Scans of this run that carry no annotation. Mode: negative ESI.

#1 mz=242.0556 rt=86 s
74.9894 / 2; 91.0206 / 3; 92.9999 / 3; 93.0176 / 4; 151.0058 / 2;
224.0285 / 37; 225.0256 / 8; 226.0259 / 100

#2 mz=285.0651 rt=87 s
93.0001 / 2; 151.0049 / 3; 223.0281 / 3; 224.0281 / 7; 225.0250 / 100

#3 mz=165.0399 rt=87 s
74.9895 / 4; 91.0206 / 5; 93.0000 / 8; 149.0085 / 100; 165.0400 / 16

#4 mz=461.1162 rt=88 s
52.9882 / 3; 55.9940 / 4; 89.0414 / 100; 184.0999 / 4; 281.0161 / 27;
282.9954 / 8; 339.0031 / 19; 355.0348 / 7; 371.0661 / 99; 406.9522 / 7;
445.0888 / 8

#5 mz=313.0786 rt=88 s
74.9854 / 4; 74.9895 / 13; 89.0417 / 5; 91.0207 / 100; 93.0003 / 17;
137.8270 / 3; 217.8366 / 4; 223.0279 / 34; 267.0817 / 4; 293.8515 / 4

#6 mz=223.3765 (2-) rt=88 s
74.9893 / 100; 93.0001 / 48; 149.0083 / 67; 206.9962 / 39; 241.0387 / 23

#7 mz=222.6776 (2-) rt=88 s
74.9893 / 100; 92.9999 / 52; 149.0084 / 56; 206.9966 / 49; 241.0391 / 25

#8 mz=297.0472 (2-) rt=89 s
59.7688 / 4; 65.6716 / 5; 72.0007 / 5; 74.9897 / 8; 77.8085 / 5;
83.4432 / 5; 89.6843 / 5; 123.1270 / 5; 147.5393 / 5; 149.0084 / 80;
223.0278 / 7; 264.9844 / 42; 281.0153 / 25; 282.9963 / 5; 297.0473 / 100;
299.0275 / 60; 301.5970 / 5; 315.0588 / 27

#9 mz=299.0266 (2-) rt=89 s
59.0124 / 100; 60.3968 / 2; 78.5548 / 2; 128.5139 / 2; 149.0085 / 18;
150.9880 / 5; 151.0054 / 2; 167.0195 / 7; 174.6598 / 2; 177.8614 / 2;
206.1718 / 2; 223.0277 / 5; 237.6014 / 2; 238.1001 / 2; 239.0601 / 13;
282.9947 / 24; 299.0267 / 8; 301.0044 / 5

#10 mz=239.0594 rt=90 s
74.9893 / 3; 91.0207 / 10; 149.0084 / 5; 223.0280 / 100

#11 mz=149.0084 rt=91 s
65.0129 / 4; 65.9971 / 4; 74.9894 / 6; 93.0000 / 9; 93.9779 / 3;
149.0086 / 100

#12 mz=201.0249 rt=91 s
59.0124 / 100; 157.0345 / 4; 159.0140 / 6; 201.0252 / 10

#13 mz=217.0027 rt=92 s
59.0124 / 100; 141.9696 / 3; 165.9235 / 3; 174.9916 / 40; 181.2163 / 3;
217.0027 / 13

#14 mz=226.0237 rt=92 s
54.8322 / 2; 57.1489 / 2; 59.0121 / 2; 62.7465 / 2; 75.9891 / 3;
84.3915 / 2; 88.5330 / 2; 104.6394 / 3; 125.3102 / 2; 226.0258 / 100

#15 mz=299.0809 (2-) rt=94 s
59.0124 / 100; 60.4783 / 3; 79.7703 / 3; 80.4333 / 3; 98.2082 / 3;
109.7881 / 3; 149.0086 / 17; 150.9879 / 6; 167.0195 / 7; 208.9769 / 4;
239.0597 / 14; 266.9643 / 11; 282.9955 / 74; 301.0058 / 15; 308.1361 / 4

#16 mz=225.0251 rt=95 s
74.9892 / 3; 75.9887 / 1; 92.9998 / 4; 149.0087 / 1; 151.0053 / 1;
208.9753 / 9; 208.9941 / 3; 225.0253 / 100

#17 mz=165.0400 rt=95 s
74.9892 / 6; 91.0206 / 5; 92.9999 / 8; 149.0085 / 100; 150.0086 / 2;
165.0401 / 15

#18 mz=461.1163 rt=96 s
62.0318 / 4; 89.0414 / 93; 180.9240 / 4; 210.0729 / 4; 264.9829 / 5;
281.0159 / 33; 282.9958 / 7; 339.0038 / 13; 355.0350 / 8; 371.0662 / 100;
371.1109 / 8; 373.0456 / 5; 445.0818 / 9

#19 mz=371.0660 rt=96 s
80.0704 / 5; 89.0413 / 27; 149.0086 / 34; 223.0280 / 100

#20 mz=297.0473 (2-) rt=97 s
52.0384 / 11; 63.7838 / 11; 74.9611 / 14; 75.6560 / 12; 83.2109 / 15;
83.5173 / 14; 93.0011 / 13; 127.7253 / 16; 149.0086 / 80; 150.5808 / 14;
151.6007 / 13; 264.9848 / 43; 281.0184 / 16; 297.0475 / 100; 299.0267 / 55;
315.0610 / 23; 319.9550 / 15

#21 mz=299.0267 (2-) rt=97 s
59.0124 / 100; 59.3760 / 2; 72.5740 / 2; 122.8534 / 3; 130.7296 / 2;
133.9321 / 2; 149.0086 / 24; 150.9880 / 5; 167.0193 / 7; 169.1128 / 2;
202.3437 / 2; 239.0592 / 18; 266.9642 / 4; 282.9948 / 45; 297.1864 / 3;
299.0275 / 10; 301.0052 / 14

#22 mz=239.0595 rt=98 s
74.9894 / 3; 91.0207 / 10; 92.9999 / 2; 149.0085 / 37; 167.0192 / 6;
223.0280 / 100; 239.0593 / 11

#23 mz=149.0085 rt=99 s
58.8945 / 2; 65.0131 / 9; 65.9969 / 5; 74.9894 / 3; 85.9847 / 3;
91.0283 / 3; 93.0001 / 6; 126.8715 / 3; 131.0603 / 5; 149.0085 / 100

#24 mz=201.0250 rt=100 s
59.0124 / 100; 157.0346 / 4; 159.0139 / 7; 201.0250 / 12

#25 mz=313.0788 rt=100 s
74.9893 / 10; 91.0207 / 100; 92.9999 / 14

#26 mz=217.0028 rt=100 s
52.0205 / 3; 59.0124 / 100; 87.0001 / 3; 93.8857 / 3; 174.9916 / 46;
217.0035 / 10

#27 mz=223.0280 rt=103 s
74.9893 / 5; 93.0000 / 4; 147.0905 / 1; 149.0085 / 4; 206.9965 / 3;
223.0280 / 100

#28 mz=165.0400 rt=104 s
74.9893 / 4; 91.0209 / 3; 92.9998 / 7; 149.0085 / 100; 165.0398 / 15

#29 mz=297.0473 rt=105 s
92.9997 / 3; 149.0085 / 72; 223.0287 / 3; 264.9847 / 43; 281.0158 / 28;
282.9956 / 8; 297.0472 / 100

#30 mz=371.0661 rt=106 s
56.9141 / 5; 83.0573 / 6; 89.0416 / 31; 149.0081 / 38; 174.2002 / 6;
223.0280 / 100; 225.1093 / 7; 360.3545 / 6

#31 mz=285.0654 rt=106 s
53.9765 / 14; 86.0442 / 19; 180.9893 / 18; 225.0250 / 100

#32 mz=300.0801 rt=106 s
51.9271 / 4; 59.0124 / 100; 60.0157 / 9; 74.9071 / 4; 125.0483 / 4;
149.0090 / 13; 150.0084 / 18; 240.0592 / 13; 283.9958 / 29

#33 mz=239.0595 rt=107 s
74.9892 / 3; 89.0414 / 4; 91.0208 / 9; 93.0000 / 3; 149.0085 / 100;
167.0192 / 23; 223.0280 / 96; 239.0595 / 42

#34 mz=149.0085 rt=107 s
58.9189 / 3; 65.0129 / 5; 74.9893 / 7; 91.0290 / 8; 92.9997 / 8;
106.9621 / 4; 132.9326 / 4; 149.0085 / 100

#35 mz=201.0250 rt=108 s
59.0124 / 100; 157.0346 / 4; 159.0140 / 6; 201.0250 / 12

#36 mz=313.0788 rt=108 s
74.9893 / 10; 91.0207 / 100; 92.9999 / 14

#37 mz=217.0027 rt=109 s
59.0124 / 100; 96.8715 / 3; 102.9671 / 3; 109.9921 / 3; 132.9805 / 4;
138.1241 / 3; 157.1584 / 3; 174.9915 / 42; 217.0021 / 22

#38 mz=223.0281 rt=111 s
74.9894 / 4; 93.0000 / 3; 149.0083 / 3; 206.9971 / 2; 223.0280 / 100

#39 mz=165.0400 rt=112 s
74.9892 / 5; 91.0207 / 4; 92.9999 / 8; 149.0085 / 100; 150.0077 / 2;
165.0399 / 15

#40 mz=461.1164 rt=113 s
89.0414 / 85; 267.7134 / 4; 281.0164 / 31; 282.9949 / 9; 339.0042 / 22;
340.9661 / 4; 355.0346 / 12; 371.0659 / 100; 409.2097 / 4; 445.0850 / 10

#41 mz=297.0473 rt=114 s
74.9894 / 2; 92.9997 / 3; 149.0085 / 73; 223.0281 / 4; 264.9558 / 2;
264.9845 / 44; 281.0160 / 24; 282.9962 / 6; 297.0474 / 100

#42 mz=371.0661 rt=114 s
87.9753 / 2; 89.0414 / 24; 149.0086 / 42; 176.9160 / 2; 187.1578 / 2;
207.0234 / 3; 223.0280 / 100; 296.6939 / 3; 339.0067 / 4

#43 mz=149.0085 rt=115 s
57.8899 / 3; 62.0792 / 4; 65.0130 / 9; 65.9971 / 7; 74.9891 / 6;
91.0289 / 6; 92.9999 / 10; 107.0601 / 6; 149.0086 / 100

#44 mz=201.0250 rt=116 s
59.0124 / 100; 157.0345 / 5; 159.0141 / 7; 201.0250 / 11

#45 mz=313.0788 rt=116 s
74.9893 / 11; 89.0414 / 2; 91.0207 / 100; 92.9999 / 14; 223.0280 / 21;
297.0471 / 4

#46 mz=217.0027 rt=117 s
59.0124 / 100; 110.0624 / 3; 132.9808 / 4; 139.8844 / 4; 174.9915 / 50;
195.1153 / 3; 217.0023 / 19

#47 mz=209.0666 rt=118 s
74.9894 / 4; 93.0000 / 3; 149.0085 / 100; 150.9874 / 3; 167.0189 / 7

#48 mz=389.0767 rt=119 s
208.9758 / 35; 266.9639 / 11; 282.9952 / 65; 299.0265 / 100; 301.0059 / 8;
317.0374 / 3; 373.0448 / 5

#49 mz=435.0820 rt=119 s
59.0124 / 16; 65.9488 / 3; 173.9678 / 4; 208.9758 / 14; 245.3051 / 4;
252.1051 / 5; 282.9957 / 47; 299.0266 / 100; 301.0067 / 7; 373.0464 / 5;
389.0766 / 13

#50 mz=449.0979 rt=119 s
54.0642 / 4; 56.0518 / 5; 157.8638 / 4; 208.9760 / 15; 268.9432 / 18;
280.8470 / 5; 282.9948 / 39; 299.0265 / 100; 301.0060 / 11; 342.9614 / 20;
358.9949 / 12; 373.0417 / 7; 389.0801 / 9

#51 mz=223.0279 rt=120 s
59.9658 / 1; 74.9893 / 4; 92.9998 / 3; 149.0088 / 4; 206.9969 / 3;
223.0280 / 100

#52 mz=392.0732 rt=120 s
126.1404 / 4; 208.9760 / 11; 209.9757 / 22; 210.9730 / 22; 211.9734 / 16;
268.9622 / 5; 269.9608 / 9; 280.9995 / 4; 283.9955 / 15; 284.9927 / 36;
285.9937 / 70; 300.0273 / 30; 301.0249 / 52; 302.0256 / 100; 303.0039 / 5;
304.0049 / 12; 320.0286 / 5; 376.0476 / 6

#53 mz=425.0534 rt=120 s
76.0527 / 54; 299.0268 / 100; 360.2185 / 70; 401.0816 / 67

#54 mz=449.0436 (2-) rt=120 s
67.2350 / 4; 69.1990 / 4; 89.0416 / 4; 90.9567 / 3; 128.9568 / 4;
202.0109 / 4; 208.9751 / 21; 266.9648 / 9; 268.9437 / 24; 282.9957 / 37;
299.0265 / 100; 317.0371 / 5; 342.9615 / 23; 358.9930 / 18; 373.0470 / 9;
377.0017 / 7; 389.0783 / 8; 449.0444 / 22

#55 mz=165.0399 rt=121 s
74.9893 / 7; 91.0207 / 4; 92.9999 / 4; 149.0085 / 100; 165.0399 / 16

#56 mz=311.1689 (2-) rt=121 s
54.9211 / 3; 60.8313 / 3; 70.1336 / 3; 94.3049 / 3; 110.6824 / 4;
113.0468 / 4; 132.2446 / 3; 139.6906 / 4; 183.0119 / 16; 294.0246 / 4;
311.1691 / 100

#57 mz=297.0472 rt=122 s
55.9699 / 1; 74.9892 / 3; 76.8711 / 2; 93.0000 / 3; 104.0228 / 2;
132.1314 / 2; 141.8876 / 2; 149.0085 / 65; 223.0281 / 2; 264.9847 / 47;
265.0111 / 3; 281.0160 / 23; 282.9955 / 5; 297.0475 / 100

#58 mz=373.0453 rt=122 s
53.9712 / 4; 89.0413 / 9; 91.0207 / 100; 93.0001 / 15; 97.9308 / 5;
125.9015 / 4; 136.1197 / 5; 140.9848 / 4; 149.0077 / 7; 208.9761 / 6;
221.0183 / 4; 225.0072 / 21; 247.1548 / 5; 282.9946 / 22; 357.0140 / 41;
358.9946 / 19; 363.2141 / 5; 373.0437 / 9

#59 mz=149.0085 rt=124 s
59.9658 / 1; 74.9893 / 8; 92.9999 / 6; 136.9723 / 1; 149.0085 / 100

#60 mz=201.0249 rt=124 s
59.0124 / 100; 157.0348 / 4; 159.0138 / 6; 201.0248 / 13

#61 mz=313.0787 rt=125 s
74.9893 / 12; 89.0413 / 2; 91.0207 / 100; 93.0000 / 13; 223.0281 / 31;
297.0468 / 5

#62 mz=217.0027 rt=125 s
59.0124 / 100; 87.0993 / 3; 88.9342 / 3; 174.9919 / 32; 217.0027 / 10

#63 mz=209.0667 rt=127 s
57.0058 / 3; 74.9894 / 3; 80.0490 / 2; 87.8722 / 2; 149.0085 / 100;
166.8432 / 3; 167.0195 / 8; 178.2054 / 3; 194.0264 / 3

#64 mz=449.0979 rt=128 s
81.0740 / 14; 282.9950 / 32; 299.0254 / 100; 342.9617 / 18

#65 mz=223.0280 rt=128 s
74.9893 / 4; 93.0001 / 3; 149.0087 / 4; 206.9970 / 2; 223.0281 / 100

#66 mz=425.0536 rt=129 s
52.1118 / 64; 52.5918 / 72; 55.1069 / 80; 64.0044 / 65; 66.8689 / 64;
89.4701 / 77; 92.1900 / 84; 205.4976 / 90; 250.0966 / 100; 299.0213 / 76

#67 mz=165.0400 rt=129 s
74.9893 / 7; 91.0207 / 4; 92.9999 / 6; 149.0085 / 100; 165.0399 / 16

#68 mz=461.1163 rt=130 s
89.0414 / 84; 137.0101 / 3; 202.8085 / 3; 223.0287 / 4; 264.9849 / 4;
279.0262 / 4; 281.0156 / 25; 282.9946 / 10; 284.0979 / 3; 287.2345 / 3;
339.0034 / 13; 353.7936 / 3; 355.0339 / 7; 371.0662 / 100; 442.8343 / 3;
445.0843 / 11

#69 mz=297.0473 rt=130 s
149.0085 / 80; 264.9848 / 37; 281.0164 / 33; 282.9958 / 6; 297.0475 / 100

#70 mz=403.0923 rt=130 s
88.9665 / 2; 89.0415 / 12; 101.9101 / 2; 156.9723 / 2; 172.8374 / 2;
264.9847 / 35; 281.0154 / 11; 282.9944 / 6; 297.0120 / 4; 299.0265 / 12;
301.0061 / 6; 313.0424 / 100; 315.0251 / 2; 339.0020 / 2; 363.3313 / 2;
387.0622 / 7; 403.0914 / 3

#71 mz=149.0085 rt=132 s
74.9893 / 8; 92.9999 / 5; 149.0085 / 100

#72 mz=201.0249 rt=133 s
59.0124 / 100; 157.0347 / 4; 159.0137 / 7; 201.0250 / 12

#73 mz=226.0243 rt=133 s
59.0122 / 1; 65.0144 / 1; 74.9893 / 2; 76.9863 / 1; 77.0957 / 1;
92.9998 / 3; 103.0962 / 1; 149.0086 / 1; 150.0088 / 3; 203.9417 / 1;
209.9749 / 3; 209.9937 / 2; 226.0259 / 100

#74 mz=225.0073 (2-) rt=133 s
74.9893 / 100; 76.9862 / 43; 92.9999 / 62; 94.9966 / 26; 149.0088 / 93;
151.0051 / 59; 165.0396 / 38; 208.9750 / 48; 208.9940 / 64; 243.0363 / 61

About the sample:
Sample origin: Homo sapiens
MS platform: Thermo Scientific Q Exactive Orbitrap
Preparation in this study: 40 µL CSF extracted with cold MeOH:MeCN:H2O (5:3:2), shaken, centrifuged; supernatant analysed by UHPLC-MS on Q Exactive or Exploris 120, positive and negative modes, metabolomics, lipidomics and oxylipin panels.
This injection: method: lipidomics negative mode; treatment: intracerebroventricular transplantation of allogeneic neural stem cells; clinical group: secondary progressive multiple sclerosis; material: cerebrospinal fluid; time: 1 month after transplantation
Data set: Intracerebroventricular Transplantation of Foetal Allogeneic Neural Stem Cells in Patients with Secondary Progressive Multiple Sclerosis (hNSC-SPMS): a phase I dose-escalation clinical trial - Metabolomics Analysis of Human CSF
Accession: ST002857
